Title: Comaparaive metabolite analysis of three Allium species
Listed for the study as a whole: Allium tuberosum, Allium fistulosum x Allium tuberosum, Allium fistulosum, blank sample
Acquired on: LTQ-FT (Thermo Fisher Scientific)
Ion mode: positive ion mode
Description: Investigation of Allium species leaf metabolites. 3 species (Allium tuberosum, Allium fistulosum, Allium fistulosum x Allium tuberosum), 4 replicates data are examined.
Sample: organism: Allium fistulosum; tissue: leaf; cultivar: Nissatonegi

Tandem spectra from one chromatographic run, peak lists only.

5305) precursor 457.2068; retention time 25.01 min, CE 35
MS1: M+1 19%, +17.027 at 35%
151.173 2
191.103 23
209.112 33
327.069 2
328.127 2
337.085 2
357.392 2
397.124 9
397.919 2
398.742 2
410.793 4
411.432 4
415.973 3
421.134 10
424.748 5
429.163 2
429.978 2
435.662 3
438.995 45
440.015 6
441.032 100
441.941 23

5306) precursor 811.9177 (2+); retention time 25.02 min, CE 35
666.235 10
666.957 4
680.244 38
681.072 15
723.168 12
727.904 3
728.752 3
736.945 100
737.923 7
788.542 20
789.544 3
793.307 4
794.015 7
802.226 8
995.449 3
1065.523 3
1066.457 5
1164.666 7
1165.560 13
1166.532 5
1222.663 6
1223.650 3

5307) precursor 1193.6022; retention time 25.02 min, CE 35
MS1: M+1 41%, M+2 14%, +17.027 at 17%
393.997 7
424.798 10
447.362 21
529.821 4
551.151 19
693.431 6
730.593 7
836.894 100
855.000 6
895.614 31
989.157 26
1017.187 8
1030.996 21
1146.665 12
1147.843 13
1157.762 12
1159.051 9
1164.777 21
1175.078 28

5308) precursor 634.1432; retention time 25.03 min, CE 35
202.092 3
219.185 11
273.221 2
330.129 1
348.062 100
379.979 3
454.011 2
469.826 1
486.032 3
492.047 3
494.135 2
505.078 2
510.086 3
525.661 3
543.190 1
543.993 3
558.002 1
587.391 1
588.014 5
598.190 4
615.142 1
615.895 11

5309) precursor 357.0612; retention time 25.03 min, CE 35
325.093 12
339.048 100
341.005 15
342.881 2

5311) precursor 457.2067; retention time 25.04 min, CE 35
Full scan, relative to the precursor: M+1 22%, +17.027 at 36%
130.921 2
173.190 2
191.224 39
209.089 26
295.274 2
318.806 1
357.801 2
395.146 4
396.977 6
398.112 2
403.112 3
410.299 2
411.039 2
412.991 1
414.481 1
420.358 2
421.061 22
424.950 1
438.989 100
440.027 2
440.953 38
441.995 12

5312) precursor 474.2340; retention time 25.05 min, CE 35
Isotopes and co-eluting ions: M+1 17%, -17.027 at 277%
224.081 8
357.434 7
368.392 13
385.114 10
386.058 15
387.095 8
394.244 8
401.865 7
403.013 7
413.777 10
415.188 9
427.933 21
430.028 12
432.715 23
435.784 8
438.719 13
452.363 13
456.086 78
457.009 100
458.309 15
458.942 13
460.166 10

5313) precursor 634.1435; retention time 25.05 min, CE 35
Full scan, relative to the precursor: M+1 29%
202.053 2
219.146 9
245.118 2
273.197 2
307.881 1
330.204 2
348.093 100
380.115 5
454.051 1
460.185 1
485.902 2
492.129 3
493.809 2
504.867 1
510.078 3
526.085 2
544.014 2
558.021 2
587.890 6
597.971 5
615.735 16

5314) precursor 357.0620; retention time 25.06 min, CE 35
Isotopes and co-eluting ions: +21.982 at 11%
325.125 11
339.057 100
340.949 14
342.936 2

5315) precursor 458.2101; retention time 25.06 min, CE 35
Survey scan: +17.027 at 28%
163.997 5
179.132 3
191.204 4
192.208 4
210.111 9
351.217 3
360.130 3
371.300 3
397.964 5
398.915 5
400.022 4
411.021 3
411.975 8
422.077 3
424.996 4
426.907 24
430.805 4
439.135 9
440.042 100
442.132 66
442.964 24
444.032 5

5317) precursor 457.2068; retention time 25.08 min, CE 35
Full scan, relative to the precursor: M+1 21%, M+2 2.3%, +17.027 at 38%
173.220 1
191.228 33
209.012 14
395.265 2
397.096 2
403.138 3
411.049 2
420.434 2
421.095 19
438.898 100
440.860 14
441.929 5

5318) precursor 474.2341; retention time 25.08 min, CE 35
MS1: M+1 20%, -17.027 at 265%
242.306 6
267.178 10
268.056 8
368.055 7
383.975 7
384.983 7
386.060 8
387.087 8
388.400 18
397.070 8
412.324 10
427.987 34
429.916 6
432.328 23
439.453 19
442.202 8
445.053 14
456.517 100
457.159 47
458.395 30
459.123 7
465.243 16

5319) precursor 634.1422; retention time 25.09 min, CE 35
202.100 3
219.176 8
251.157 1
273.146 2
308.082 1
330.231 2
348.072 100
380.183 3
460.169 1
486.039 2
492.036 3
493.937 3
510.201 3
525.969 3
543.908 3
558.054 2
587.943 6
598.031 5
615.745 13
619.000 1

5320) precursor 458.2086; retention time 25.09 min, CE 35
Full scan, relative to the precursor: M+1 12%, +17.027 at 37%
164.001 5
209.991 13
244.121 3
288.825 2
364.062 2
367.016 4
388.682 1
395.232 2
398.976 2
411.015 1
411.791 7
413.981 5
417.019 6
421.835 5
425.012 4
426.057 8
427.039 16
439.993 100
440.987 8
441.981 79
442.981 25
448.966 2

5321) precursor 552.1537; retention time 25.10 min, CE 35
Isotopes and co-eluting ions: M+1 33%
324.276 69
355.990 18
363.698 12
368.035 16
381.984 16
384.092 20
385.860 96
389.895 11
456.036 37
459.664 17
466.938 14
488.049 15
489.049 27
494.418 13
495.241 13
503.532 14
506.005 28
510.930 100
533.497 16
534.195 43
534.809 13
540.179 15

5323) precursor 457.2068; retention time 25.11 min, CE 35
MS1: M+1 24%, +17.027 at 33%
191.201 31
209.092 16
231.137 2
317.109 1
319.046 2
335.197 1
342.721 1
377.216 4
383.000 3
395.078 1
397.025 6
398.012 1
401.136 1
403.114 2
411.181 6
413.332 3
421.045 40
434.027 1
438.400 16
439.011 100
440.924 56
442.046 14

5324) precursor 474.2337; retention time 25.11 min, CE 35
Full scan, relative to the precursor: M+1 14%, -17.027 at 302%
267.897 10
290.224 8
300.183 8
308.275 10
383.112 8
383.845 8
384.466 10
385.892 29
386.892 8
392.734 7
422.876 8
428.018 30
430.273 18
431.367 17
432.947 16
437.777 9
439.383 10
446.289 15
455.989 61
456.912 100
458.045 19
458.974 16

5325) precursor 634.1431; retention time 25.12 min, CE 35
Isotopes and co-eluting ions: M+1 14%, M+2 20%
202.089 2
219.202 9
273.135 2
308.186 1
330.094 3
348.127 100
380.111 4
453.981 1
486.013 2
492.110 4
493.958 3
510.184 3
525.978 3
543.813 2
557.947 2
587.909 6
598.090 4
615.793 13
618.898 1

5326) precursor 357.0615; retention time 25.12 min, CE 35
325.013 10
339.069 100
340.994 14
342.943 1

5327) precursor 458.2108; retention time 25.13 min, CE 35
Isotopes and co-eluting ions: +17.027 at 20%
164.070 6
178.105 10
179.152 5
192.041 4
210.131 14
244.207 4
369.866 3
385.084 3
397.701 4
399.910 3
410.943 7
412.286 10
421.864 4
424.995 14
427.004 30
429.815 4
434.852 3
440.030 100
441.067 3
442.009 87
442.909 32
443.724 6

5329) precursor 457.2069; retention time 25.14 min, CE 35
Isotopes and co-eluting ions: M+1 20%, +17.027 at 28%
191.066 7
208.992 6
309.155 2
336.173 2
341.048 3
364.224 3
369.179 3
370.938 2
384.382 2
395.020 4
396.995 10
399.043 6
410.786 6
411.451 2
413.170 6
421.161 12
428.797 4
438.351 4
439.232 44
440.997 100
442.014 33
443.032 3

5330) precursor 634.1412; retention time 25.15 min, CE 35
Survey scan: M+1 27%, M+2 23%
202.020 3
219.130 9
245.064 1
273.160 2
308.132 1
330.184 2
348.197 100
380.129 3
460.208 1
486.016 2
492.107 3
493.901 3
504.885 1
510.019 3
525.907 3
544.036 4
557.917 2
587.940 6
598.002 4
615.809 13
618.765 1

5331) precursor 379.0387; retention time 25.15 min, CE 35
309.981 33
310.959 100

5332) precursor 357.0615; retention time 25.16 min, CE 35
324.967 10
339.051 100
340.972 14
343.048 1

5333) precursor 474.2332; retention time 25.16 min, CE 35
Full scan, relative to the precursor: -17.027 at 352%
289.943 10
308.073 10
349.770 11
385.154 14
385.965 20
386.768 11
403.948 10
411.709 13
414.044 18
415.096 23
427.924 33
428.828 24
429.895 44
430.526 14
432.379 23
433.126 20
437.955 10
442.840 11
456.010 54
456.905 100
457.972 49
459.093 22

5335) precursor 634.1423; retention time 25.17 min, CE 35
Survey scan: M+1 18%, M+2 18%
202.040 3
219.137 7
273.152 2
308.245 1
330.192 2
348.123 100
380.121 3
422.043 2
460.169 1
485.947 3
492.036 3
494.040 2
510.115 3
526.000 3
544.134 1
557.953 1
587.885 5
597.984 3
615.332 1
615.939 12

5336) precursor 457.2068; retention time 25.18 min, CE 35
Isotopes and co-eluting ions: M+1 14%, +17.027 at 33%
191.217 3
208.972 2
253.091 4
325.123 3
327.257 4
328.011 6
368.911 2
373.119 3
383.225 3
397.149 11
397.935 4
399.014 7
400.338 2
406.320 3
411.127 9
421.240 2
425.072 5
426.866 4
439.069 23
440.921 100
441.969 27
442.815 2

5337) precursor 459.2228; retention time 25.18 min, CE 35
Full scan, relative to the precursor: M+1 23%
133.063 8
135.179 9
175.222 35
193.108 22
211.148 100
314.932 6
386.781 5
397.290 11
398.904 4
418.106 9
423.170 54
427.720 4
429.884 3
431.001 4
431.808 3
440.344 4
441.062 39
442.380 4
443.038 31
444.101 14
444.869 4
450.105 5

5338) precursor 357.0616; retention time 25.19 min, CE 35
325.033 11
339.033 100
341.050 13
342.862 2

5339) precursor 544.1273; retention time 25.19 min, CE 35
197.156 3
215.172 6
219.129 7
247.094 2
285.173 2
295.060 12
325.110 2
346.131 3
348.123 59
393.164 10
411.030 6
413.996 3
414.820 3
428.283 3
428.989 4
452.110 1
454.004 100
460.868 9
473.020 2
497.947 2
508.400 3
525.904 58

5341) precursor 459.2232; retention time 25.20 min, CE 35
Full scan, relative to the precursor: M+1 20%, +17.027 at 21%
135.083 13
175.160 16
193.222 17
199.218 1
211.159 100
348.978 2
397.073 8
405.197 1
413.133 2
417.871 2
423.005 25
425.752 3
427.984 3
431.152 1
435.734 2
441.039 22
443.141 8
444.057 3

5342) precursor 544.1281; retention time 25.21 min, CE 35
179.015 1
197.159 4
214.945 10
219.191 5
284.994 2
294.971 27
346.049 3
348.137 55
365.100 1
393.054 12
410.942 6
414.170 2
414.895 2
421.943 2
451.885 2
454.035 100
460.934 12
490.759 2
498.859 2
508.618 8
525.976 64
528.185 2

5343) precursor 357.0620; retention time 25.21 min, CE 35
325.040 10
339.041 100
340.968 15
342.982 1

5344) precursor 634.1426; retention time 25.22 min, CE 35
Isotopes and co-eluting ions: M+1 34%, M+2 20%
202.106 3
219.158 7
245.062 1
273.150 2
308.135 2
330.203 1
348.088 100
379.981 3
422.038 2
454.076 1
460.053 1
486.096 2
491.997 4
493.857 3
510.088 4
511.893 1
525.972 3
554.071 1
557.896 3
587.928 8
598.096 4
615.724 14

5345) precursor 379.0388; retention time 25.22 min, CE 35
309.994 34
310.976 100

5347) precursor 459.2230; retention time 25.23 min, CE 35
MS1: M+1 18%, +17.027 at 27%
132.996 3
147.119 2
175.165 17
211.168 100
245.146 4
256.209 2
265.118 3
290.973 3
340.047 2
397.129 8
410.904 3
412.098 5
412.970 8
416.658 3
417.681 4
423.076 23
427.994 3
440.957 41
441.874 6
442.939 50
443.995 9
447.138 4

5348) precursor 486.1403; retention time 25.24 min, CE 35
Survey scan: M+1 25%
219.073 1
324.882 2
348.048 2
380.085 1
414.012 9
454.004 100
454.866 3
455.950 1
470.927 9

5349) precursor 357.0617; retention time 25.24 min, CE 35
325.080 10
339.028 100
340.943 13
342.840 2

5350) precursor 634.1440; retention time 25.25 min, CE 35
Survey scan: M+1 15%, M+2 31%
202.099 4
219.167 10
273.022 2
308.212 2
330.224 2
348.083 100
380.130 4
421.991 2
486.155 4
492.008 3
493.831 3
510.160 1
526.067 3
543.885 3
558.087 3
587.892 7
598.122 3
615.803 13

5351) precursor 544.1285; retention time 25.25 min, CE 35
181.084 3
197.140 8
214.952 23
219.169 5
247.049 4
276.907 3
294.969 47
312.884 3
348.164 49
365.246 4
393.130 29
410.372 3
411.046 12
414.161 3
422.123 2
428.405 7
429.039 9
454.112 78
460.884 26
472.931 3
490.842 7
525.922 100

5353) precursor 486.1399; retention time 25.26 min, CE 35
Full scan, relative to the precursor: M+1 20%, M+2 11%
219.138 3
324.996 3
348.182 2
380.189 3
414.060 10
454.012 100
454.813 2
470.891 4

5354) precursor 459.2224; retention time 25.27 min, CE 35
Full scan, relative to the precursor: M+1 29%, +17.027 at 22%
175.099 9
193.248 15
211.153 60
256.125 7
292.932 8
329.973 7
370.101 8
370.898 6
380.654 7
383.138 12
397.041 13
398.963 7
401.280 8
413.038 28
414.938 10
423.242 8
426.180 7
429.294 7
441.076 96
442.965 100
443.993 16
450.195 10

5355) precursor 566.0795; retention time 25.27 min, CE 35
179.113 1
202.064 3
219.110 29
249.015 3
266.094 1
266.950 2
283.009 3
315.057 2
339.136 4
346.991 1
348.184 15
396.224 1
404.766 2
413.012 4
436.937 100
490.972 16
533.956 1
548.033 5

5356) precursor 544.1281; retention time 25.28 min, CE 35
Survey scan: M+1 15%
197.123 10
215.089 22
219.214 4
246.999 6
277.002 4
295.053 53
313.041 3
348.192 48
365.137 3
393.205 24
410.957 16
413.990 2
422.112 4
428.307 2
428.961 15
454.030 61
461.016 24
473.048 3
490.844 7
497.751 2
508.783 13
525.887 100

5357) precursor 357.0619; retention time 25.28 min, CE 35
325.057 9
339.052 100
340.938 13
343.042 2

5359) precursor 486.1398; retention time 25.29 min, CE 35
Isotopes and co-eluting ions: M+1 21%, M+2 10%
219.219 3
284.898 1
324.955 4
348.118 3
380.201 2
414.167 10
453.996 100
470.841 2

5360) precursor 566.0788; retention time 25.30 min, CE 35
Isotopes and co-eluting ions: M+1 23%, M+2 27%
202.080 3
219.067 29
249.056 4
258.987 1
266.993 2
283.114 2
330.073 1
334.016 1
339.164 2
348.178 15
395.877 1
404.870 1
413.105 4
436.901 100
491.021 15
533.947 2
547.854 3

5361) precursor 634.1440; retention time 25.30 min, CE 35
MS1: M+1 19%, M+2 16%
202.118 3
219.115 8
273.123 2
330.105 2
348.115 100
380.136 2
422.116 1
486.129 3
492.131 4
493.996 2
510.075 1
526.020 3
543.974 4
557.992 2
587.855 6
598.071 4
615.868 16

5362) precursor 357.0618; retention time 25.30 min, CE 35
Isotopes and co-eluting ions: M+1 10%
325.029 12
339.070 100
340.997 14
343.021 1

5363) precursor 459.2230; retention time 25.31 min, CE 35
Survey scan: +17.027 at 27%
188.020 7
211.185 17
245.993 7
296.135 4
325.267 4
354.923 4
369.853 7
373.194 4
395.185 7
399.046 6
400.208 7
400.914 6
413.014 15
414.999 8
417.907 11
425.982 5
432.332 3
434.678 3
441.222 27
441.972 7
443.024 100
443.954 20

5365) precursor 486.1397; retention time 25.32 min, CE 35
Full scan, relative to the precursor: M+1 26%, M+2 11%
219.152 3
284.974 2
325.146 3
348.069 3
379.958 3
414.135 9
453.999 100

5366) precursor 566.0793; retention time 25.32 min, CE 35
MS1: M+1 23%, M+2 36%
202.159 3
219.116 26
249.185 3
251.188 1
266.071 2
266.977 3
283.007 3
330.343 1
334.073 1
339.204 2
348.076 13
404.847 1
413.086 4
436.973 100
491.054 15
533.854 1
548.058 4

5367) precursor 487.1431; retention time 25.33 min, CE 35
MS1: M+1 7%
219.032 1
220.169 2
284.983 1
324.941 2
325.909 2
348.078 2
349.158 3
357.979 2
380.127 2
381.179 3
414.078 2
415.161 10
454.955 100
455.769 2
471.917 3
472.977 1

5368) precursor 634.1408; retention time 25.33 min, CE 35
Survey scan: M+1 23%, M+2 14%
202.145 2
219.171 10
245.120 1
273.184 2
330.180 1
348.122 100
380.070 2
460.097 2
486.012 2
492.010 4
493.988 2
510.166 2
511.820 1
525.968 4
544.204 1
558.057 3
587.984 5
598.098 4
615.768 18

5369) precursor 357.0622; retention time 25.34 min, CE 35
325.071 10
339.093 100
341.020 15
342.856 2

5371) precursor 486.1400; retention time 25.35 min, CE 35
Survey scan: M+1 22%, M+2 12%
219.088 3
285.010 1
324.877 4
348.193 4
380.039 5
413.984 8
453.992 100

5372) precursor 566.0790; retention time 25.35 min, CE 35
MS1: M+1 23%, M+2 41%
179.138 1
202.060 3
219.208 24
249.071 2
251.149 1
258.771 1
265.961 2
266.981 2
282.900 3
314.960 1
330.103 2
333.945 2
339.143 1
348.057 10
411.980 1
413.012 3
436.916 100
491.063 17
533.943 1
547.393 1
548.094 3

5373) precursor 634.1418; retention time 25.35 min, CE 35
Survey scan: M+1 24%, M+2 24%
202.012 2
219.129 8
273.168 1
308.215 1
330.165 1
348.097 100
380.030 3
460.120 1
485.973 3
492.079 4
493.992 3
525.557 1
526.164 3
543.978 2
558.009 3
587.873 5
597.955 3
615.307 3
615.917 19
618.850 1

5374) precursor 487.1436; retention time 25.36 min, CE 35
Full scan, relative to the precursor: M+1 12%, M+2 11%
219.197 4
220.190 3
285.023 1
324.965 3
326.038 3
348.058 3
349.236 3
357.788 1
380.345 1
381.170 2
414.201 6
415.167 11
454.251 17
455.095 100
456.108 2
471.893 3

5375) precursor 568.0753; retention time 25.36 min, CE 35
202.103 4
219.130 31
220.133 4
221.181 5
267.124 2
282.939 2
284.981 2
336.058 2
348.090 11
349.077 5
350.196 3
371.038 3
414.066 2
415.155 2
436.951 14
438.147 52
438.997 100
491.166 2
492.068 7
493.069 19
549.165 3
550.065 4

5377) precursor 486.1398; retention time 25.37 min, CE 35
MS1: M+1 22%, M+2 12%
219.103 4
284.998 1
325.079 5
348.062 5
380.092 3
414.047 9
453.975 100
470.967 1

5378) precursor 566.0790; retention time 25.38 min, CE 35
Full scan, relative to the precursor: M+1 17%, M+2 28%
202.134 3
219.198 23
249.063 2
265.840 1
266.981 2
283.128 3
334.013 2
348.062 10
412.097 1
413.066 3
436.966 100
491.054 18
547.877 4

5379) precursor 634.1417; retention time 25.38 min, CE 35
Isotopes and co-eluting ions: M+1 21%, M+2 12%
202.153 2
219.181 8
273.045 2
308.059 1
330.153 2
348.087 100
380.069 2
460.233 1
486.029 2
492.021 3
493.900 2
510.117 2
525.804 3
543.891 2
558.030 2
587.821 6
598.139 5
615.158 2
615.810 18
